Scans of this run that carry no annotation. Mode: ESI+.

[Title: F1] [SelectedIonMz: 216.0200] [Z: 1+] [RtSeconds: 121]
(111.0442 4.6)
(122.0191 2.7)
(123.9548 2.1)
(125.9536 2.5)
(132.9552 4.3)
(133.9270 4.2)
(134.9538 4.8)
(148.9772 13.0)
(150.9657 10.0)
(150.9758 10.5)
(151.9379 12.0)
(151.9670 2.5)
(152.9645 11.3)
(155.0703 7.4)
(160.9773 4.8)
(162.9928 10.7)
(164.9915 28.0)
(166.9816 3.0)
(173.0811 6.7)
(193.0034 100.0)
(194.0068 6.4)
(216.0196 12.3)
END

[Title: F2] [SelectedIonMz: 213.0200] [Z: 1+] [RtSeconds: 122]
(90.9033 4.3)
(95.0855 2.8)
(113.9637 2.4)
(121.9578 6.6)
(126.9546 2.4)
(128.9527 2.5)
(130.9582 13.5)
(131.9298 18.2)
(144.9814 2.7)
(145.0425 3.6)
(148.9684 23.4)
(148.9774 25.9)
(149.9404 41.9)
(162.9928 100.0)
(163.9968 2.6)
(166.9795 3.6)
(172.9562 4.5)
(186.0087 2.9)
(188.9910 3.4)
(190.9900 5.2)
(191.0236 12.6)
(213.0196 59.8)
END

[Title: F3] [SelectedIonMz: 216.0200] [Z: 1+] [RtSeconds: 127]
(111.0441 3.6)
(122.0194 2.0)
(132.9551 3.4)
(133.9270 3.9)
(134.9537 2.9)
(148.9772 12.2)
(150.9657 6.9)
(150.9759 9.7)
(151.9379 10.2)
(152.9645 8.0)
(155.0703 6.1)
(160.9772 4.7)
(162.9929 9.3)
(164.9917 23.1)
(166.9818 2.3)
(173.0811 4.7)
(193.0034 100.0)
(194.0069 6.3)
(216.0197 13.4)
END

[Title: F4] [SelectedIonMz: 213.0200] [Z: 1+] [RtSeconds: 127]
(90.9033 3.4)
(121.9579 5.8)
(128.9533 2.5)
(129.0477 2.6)
(130.9583 10.4)
(131.9298 16.2)
(144.9818 3.2)
(145.0429 4.0)
(148.9684 18.5)
(148.9775 26.9)
(149.9405 36.6)
(162.9928 100.0)
(163.9964 3.6)
(166.9796 2.6)
(172.9568 3.2)
(172.9896 2.7)
(186.0084 3.0)
(188.9912 2.8)
(189.0082 2.6)
(190.9898 4.5)
(191.0238 13.8)
(213.0197 57.2)
END

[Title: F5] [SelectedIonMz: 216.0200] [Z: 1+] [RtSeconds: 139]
(111.0442 2.2)
(148.9772 12.4)
(150.9756 8.8)
(151.9380 5.2)
(155.0703 3.4)
(160.9773 6.0)
(162.9928 10.8)
(164.9914 21.0)
(173.0811 2.8)
(193.0034 100.0)
(194.0068 5.8)
(216.0196 11.5)
END

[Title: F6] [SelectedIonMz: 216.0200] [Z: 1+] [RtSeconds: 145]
(148.9773 10.3)
(150.9755 7.1)
(151.9385 3.6)
(155.0703 2.7)
(160.9772 5.8)
(162.9929 10.1)
(164.9913 20.3)
(173.0812 2.4)
(193.0035 100.0)
(194.0067 6.5)
(216.0198 12.0)
END

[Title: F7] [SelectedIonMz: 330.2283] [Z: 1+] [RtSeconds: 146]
(98.9843 2.2)
(124.0871 2.0)
(137.0083 2.4)
(153.0035 15.4)
(155.0192 18.0)
(156.0187 2.1)
(171.0141 100.0)
(172.0138 10.4)
(194.0301 2.4)
(207.1239 3.1)
(221.1025 7.4)
(223.1183 10.9)
(230.9079 2.0)
(239.1131 37.1)
(240.1145 7.3)
(278.9361 2.5)
(280.9346 4.0)
(289.2012 2.1)
(307.2113 19.7)
(308.2133 6.1)
END

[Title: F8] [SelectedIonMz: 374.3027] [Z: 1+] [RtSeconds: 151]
(95.0857 2.4)
(101.0599 2.8)
(105.9538 5.6)
(111.0443 3.9)
(121.9663 13.1)
(123.9645 48.0)
(129.0549 4.1)
(144.9824 6.4)
(146.9805 25.7)
(147.0653 3.5)
(162.9692 3.2)
(164.9675 12.4)
(164.9801 2.0)
(182.9905 2.2)
(207.0270 5.4)
(221.0426 4.9)
(233.1155 4.6)
(235.0582 3.2)
(249.0739 2.0)
(284.2666 2.8)
(326.3417 2.3)
(374.3039 100.0)
END

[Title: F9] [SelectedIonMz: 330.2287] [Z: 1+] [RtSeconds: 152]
(103.0391 2.9)
(124.0871 2.1)
(137.0084 2.2)
(153.0036 13.7)
(155.0192 17.9)
(156.0186 2.4)
(165.1134 2.1)
(171.0142 100.0)
(172.0140 10.8)
(194.0296 2.4)
(207.1242 2.5)
(221.1026 6.5)
(223.1184 9.9)
(239.1131 36.2)
(240.1147 6.2)
(307.2115 19.1)
(308.2138 6.2)
END

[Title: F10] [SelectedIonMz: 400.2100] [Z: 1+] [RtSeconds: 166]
(103.9555 12.3)
(121.9662 100.0)
(122.9697 2.4)
(144.9822 52.2)
(162.9691 25.8)
(162.9818 3.9)
(175.9768 3.5)
(176.9969 3.2)
(180.9920 4.4)
(191.0127 3.8)
(205.0286 10.7)
(219.0443 8.9)
(233.0599 7.0)
(247.0753 5.4)
(259.1479 10.5)
(261.0907 2.8)
(275.1069 2.1)
END

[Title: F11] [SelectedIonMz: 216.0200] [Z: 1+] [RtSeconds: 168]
(148.9771 10.7)
(150.9753 5.1)
(160.9771 6.2)
(162.9928 11.5)
(164.9909 17.4)
(193.0034 100.0)
(194.0069 6.2)
(216.0196 11.2)
END

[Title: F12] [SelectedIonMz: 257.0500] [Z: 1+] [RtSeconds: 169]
(148.9773 6.8)
(150.9754 5.7)
(151.1231 6.8)
(160.9773 3.6)
(162.9929 100.0)
(163.9973 4.3)
(164.9909 3.9)
(174.9928 3.4)
(186.0090 3.4)
(189.0083 3.0)
(193.0036 73.1)
(194.0065 3.8)
(206.0179 5.6)
(207.0193 3.3)
(213.0197 20.6)
(216.0197 3.5)
(225.0197 6.4)
(233.0365 5.1)
(233.0711 33.9)
(234.0745 4.5)
(235.0336 3.6)
(235.0694 23.4)
END

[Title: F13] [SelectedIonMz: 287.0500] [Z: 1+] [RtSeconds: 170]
(82.9463 2.8)
(116.0718 2.8)
(121.9673 3.0)
(148.9772 19.5)
(160.9773 5.2)
(162.9927 12.9)
(164.9913 5.2)
(174.9925 4.1)
(183.0991 4.5)
(187.8830 12.2)
(193.0036 100.0)
(194.0073 6.1)
(195.0014 3.9)
(199.0036 4.0)
(216.0200 4.7)
(219.0192 3.0)
(237.9098 93.7)
(243.0299 21.1)
(247.0335 2.7)
(255.0295 6.5)
(260.9252 2.8)
(287.0540 81.3)
END

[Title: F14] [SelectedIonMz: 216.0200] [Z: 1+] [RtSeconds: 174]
(80.9480 2.2)
(133.9281 4.8)
(148.9772 13.5)
(150.9755 19.9)
(151.9386 13.1)
(155.0702 2.8)
(160.9772 5.2)
(162.9928 10.2)
(164.9912 56.6)
(165.9964 2.9)
(173.0809 2.6)
(188.0069 2.1)
(193.0034 100.0)
(194.0065 6.6)
(216.0198 15.1)
END

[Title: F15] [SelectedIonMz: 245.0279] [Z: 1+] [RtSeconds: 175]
(121.9662 4.0)
(148.9772 4.9)
(150.9754 44.2)
(162.9754 4.1)
(162.9923 15.9)
(164.9910 7.6)
(176.9911 5.6)
(180.0027 3.3)
(181.0006 4.9)
(186.0088 8.0)
(193.0032 5.7)
(194.0073 7.9)
(195.0015 100.0)
(196.0053 6.5)
(201.0021 11.5)
(213.0024 4.5)
(218.0177 4.1)
(221.0349 5.9)
(221.8628 3.0)
(223.0332 4.8)
(226.1802 8.2)
(245.0283 89.2)
END

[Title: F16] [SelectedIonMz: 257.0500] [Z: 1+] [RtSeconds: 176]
(89.0600 14.7)
(113.9637 10.1)
(115.9642 15.7)
(116.9633 10.3)
(133.0860 8.6)
(133.9745 7.1)
(147.0103 7.4)
(148.9777 14.0)
(150.9752 9.9)
(162.9929 100.0)
(189.0207 7.2)
(191.0367 35.4)
(193.0035 79.0)
(206.0169 11.3)
(213.0200 21.6)
(217.0522 19.2)
(233.0342 8.3)
(233.0706 9.0)
(233.9190 7.4)
(234.9177 6.9)
(235.0632 52.3)
(239.1485 8.8)
END

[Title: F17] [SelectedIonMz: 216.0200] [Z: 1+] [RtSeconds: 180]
(123.9548 11.4)
(125.9537 10.3)
(132.9028 5.8)
(132.9551 19.4)
(133.9271 10.1)
(134.9539 18.9)
(148.9773 10.1)
(150.9656 48.1)
(151.9380 29.6)
(151.9671 11.3)
(152.9645 50.1)
(155.0701 4.6)
(160.9773 5.4)
(162.9928 10.4)
(164.9918 9.2)
(168.9762 4.8)
(170.9751 5.4)
(173.9816 4.9)
(175.9804 4.9)
(193.0034 100.0)
(194.0068 5.7)
(216.0196 11.5)
END

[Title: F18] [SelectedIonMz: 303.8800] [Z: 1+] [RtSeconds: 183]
(84.9598 36.3)
(91.0543 32.2)
(121.9660 25.7)
(174.8712 51.6)
(182.1176 53.6)
(191.0363 25.6)
(192.8708 19.3)
(197.8909 20.8)
(217.0525 30.9)
(230.9080 72.0)
(234.8643 36.2)
(235.0628 77.3)
(236.8605 58.9)
(253.8806 82.5)
(254.8827 77.6)
(256.8863 37.8)
(258.8851 34.4)
(276.8966 20.0)
(280.8633 18.9)
(280.9338 100.0)
(281.9355 21.9)
(298.8712 68.2)
END

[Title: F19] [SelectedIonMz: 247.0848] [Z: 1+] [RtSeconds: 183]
(124.0870 100.0)
(125.0191 4.3)
(125.0907 6.2)
(131.0380 3.6)
(148.0871 4.0)
(149.0485 8.8)
(164.9839 2.8)
(165.1136 2.7)
(169.0454 4.3)
(175.0642 13.4)
(182.9557 7.1)
(188.0002 3.2)
(193.0748 9.7)
(200.9664 4.9)
(219.0214 4.1)
(219.0905 26.6)
(220.0937 3.1)
(222.9320 4.3)
(223.8607 2.7)
(224.9278 35.4)
(237.1010 4.7)
(247.0851 14.7)
END

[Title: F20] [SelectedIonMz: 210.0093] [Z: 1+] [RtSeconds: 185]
(84.9598 100.0)
(85.9632 14.8)
(86.9559 12.2)
(102.9703 18.1)
(113.9638 14.9)
(117.9595 66.1)
(119.9572 12.8)
(123.9736 88.3)
(124.9575 37.2)
(125.9705 74.7)
(125.9847 10.6)
(128.9507 31.9)
(135.9701 26.4)
(142.9680 27.0)
(143.9968 25.3)
(145.0009 14.7)
(146.9616 26.2)
(167.9636 33.0)
(169.9606 27.1)
(185.9741 29.3)
(186.9941 63.6)
(187.9710 25.9)
END

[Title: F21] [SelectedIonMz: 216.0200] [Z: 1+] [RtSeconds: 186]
(123.9549 13.0)
(125.9536 12.6)
(132.9551 23.5)
(133.9274 5.5)
(134.9539 22.7)
(148.9773 13.6)
(150.9655 56.6)
(151.9382 15.5)
(151.9670 13.8)
(152.9645 57.4)
(155.0703 7.2)
(160.9771 6.1)
(162.9929 10.4)
(164.9921 18.8)
(168.9763 5.4)
(170.9751 6.2)
(173.0809 8.5)
(173.9815 6.8)
(175.9805 5.5)
(193.0034 100.0)
(194.0067 6.2)
(216.0198 11.3)
END

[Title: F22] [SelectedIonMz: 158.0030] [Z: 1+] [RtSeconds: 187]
(76.9332 8.0)
(78.9972 8.5)
(88.9685 4.4)
(90.9477 4.8)
(92.9482 5.7)
(94.9436 3.0)
(97.0077 34.5)
(106.9920 45.4)
(107.9504 3.8)
(115.9641 50.0)
(117.9595 29.2)
(121.9662 26.6)
(125.0025 100.0)
(125.9610 5.7)
(128.9507 24.0)
(133.9746 17.4)
(135.9455 12.5)
(135.9703 10.2)
(135.9818 48.7)
(146.9613 16.3)
(148.0185 3.9)
(153.9559 9.0)
END

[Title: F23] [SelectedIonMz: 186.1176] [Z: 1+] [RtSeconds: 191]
(84.9598 13.5)
(103.9556 10.3)
(114.9563 14.2)
(115.9641 9.9)
(116.9518 9.2)
(116.9720 17.6)
(117.9597 6.7)
(117.9798 26.3)
(118.9675 10.6)
(119.9752 18.8)
(121.9662 100.0)
(132.9668 10.0)
(134.9622 5.7)
(139.9879 3.7)
(144.9822 25.5)
(161.9696 8.3)
(162.9929 23.8)
(163.9405 5.4)
(163.9652 5.5)
(163.9873 8.3)
(164.0299 8.2)
(186.1182 4.7)
END

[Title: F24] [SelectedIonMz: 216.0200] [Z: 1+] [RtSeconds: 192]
(111.0442 8.0)
(122.0192 3.8)
(123.9549 6.7)
(125.9537 6.3)
(132.9552 14.3)
(133.9272 7.0)
(134.9539 13.9)
(148.9772 15.9)
(150.9660 33.4)
(150.9761 11.7)
(151.9382 17.5)
(151.9673 6.9)
(152.9645 36.0)
(155.0703 13.5)
(160.9772 4.6)
(162.9929 8.9)
(164.9924 21.5)
(166.9816 5.4)
(173.0810 12.7)
(193.0035 100.0)
(194.0069 8.0)
(216.0201 10.9)
END

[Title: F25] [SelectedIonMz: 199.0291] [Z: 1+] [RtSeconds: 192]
(78.9972 5.0)
(88.9685 9.1)
(97.0076 14.7)
(106.9919 53.6)
(107.9504 4.6)
(114.9716 3.3)
(115.9641 4.7)
(117.9595 2.9)
(125.0025 100.0)
(125.9609 6.2)
(128.9507 49.8)
(130.9662 3.0)
(135.9453 16.9)
(146.9613 32.1)
(148.0184 3.3)
(148.9771 63.7)
(153.9559 10.1)
(158.0029 55.4)
(158.9613 18.5)
(159.0065 2.8)
(176.0134 31.0)
(176.9708 7.2)
END

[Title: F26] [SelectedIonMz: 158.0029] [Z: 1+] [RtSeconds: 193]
(78.9972 10.0)
(97.0076 35.8)
(106.9919 48.1)
(115.9641 7.9)
(117.9595 4.7)
(121.9661 4.4)
(125.0025 100.0)
(125.9610 2.2)
(128.9507 9.9)
(130.0078 2.2)
(133.9746 2.9)
(135.9454 5.2)
(135.9818 8.1)
(146.9613 7.0)
(148.0184 3.6)
(153.9559 3.6)
(158.0029 2.3)
END

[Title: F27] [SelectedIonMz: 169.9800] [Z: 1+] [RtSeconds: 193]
(78.9972 9.6)
(86.9559 3.9)
(88.9527 19.7)
(88.9685 12.0)
(89.0710 4.1)
(90.9478 3.4)
(97.0077 49.3)
(102.0130 2.9)
(106.9630 4.0)
(107.9599 23.9)
(108.9612 4.9)
(111.9846 2.8)
(113.9637 6.9)
(114.9716 3.9)
(120.0236 34.3)
(123.9647 4.2)
(128.9508 100.0)
(130.0079 57.7)
(131.9743 3.4)
(146.9614 72.7)
(148.0185 89.3)
(169.9774 5.0)
END

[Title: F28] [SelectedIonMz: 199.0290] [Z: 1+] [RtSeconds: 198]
(78.9972 5.3)
(88.9685 12.2)
(90.9477 3.1)
(97.0076 15.2)
(106.9919 51.0)
(107.9504 6.3)
(114.9716 4.5)
(115.9641 2.7)
(125.0025 100.0)
(125.9610 7.2)
(128.9507 62.6)
(135.9453 21.8)
(146.9613 41.5)
(148.0185 3.1)
(148.9771 42.4)
(153.9559 14.0)
(158.0029 56.3)
(158.9614 24.2)
(159.0063 2.8)
(174.9854 3.4)
(176.0134 31.8)
(176.9711 9.9)
END

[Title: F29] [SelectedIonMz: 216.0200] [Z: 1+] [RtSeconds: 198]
(111.0442 10.8)
(123.9548 4.9)
(125.9541 4.6)
(129.0697 4.8)
(132.9552 9.2)
(134.9539 9.6)
(148.9772 22.0)
(150.9659 19.5)
(150.9760 14.5)
(151.9379 13.1)
(151.9674 5.7)
(152.9645 23.7)
(155.0703 17.7)
(160.9772 5.7)
(162.9928 9.7)
(164.9933 18.8)
(166.9812 8.2)
(173.0809 16.3)
(176.0133 4.8)
(193.0034 100.0)
(194.0068 6.6)
(216.0201 12.3)
END

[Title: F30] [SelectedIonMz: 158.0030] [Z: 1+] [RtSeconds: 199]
(78.9972 10.3)
(88.9685 2.8)
(90.9477 2.6)
(97.0076 35.3)
(106.9919 48.4)
(107.9504 2.3)
(115.9641 5.9)
(117.9595 3.2)
(121.9662 2.8)
(125.0025 100.0)
(125.9609 3.4)
(128.9506 14.8)
(130.0078 2.1)
(135.9453 7.5)
(135.9818 5.1)
(146.9613 9.6)
(148.0185 3.7)
(153.9559 5.0)
(158.0029 2.4)
END

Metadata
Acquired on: Q Exactive
Study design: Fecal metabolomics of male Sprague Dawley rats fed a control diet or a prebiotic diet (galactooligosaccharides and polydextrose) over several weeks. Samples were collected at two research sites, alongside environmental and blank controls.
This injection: run type: blank
Dataset: ONR RatStudy
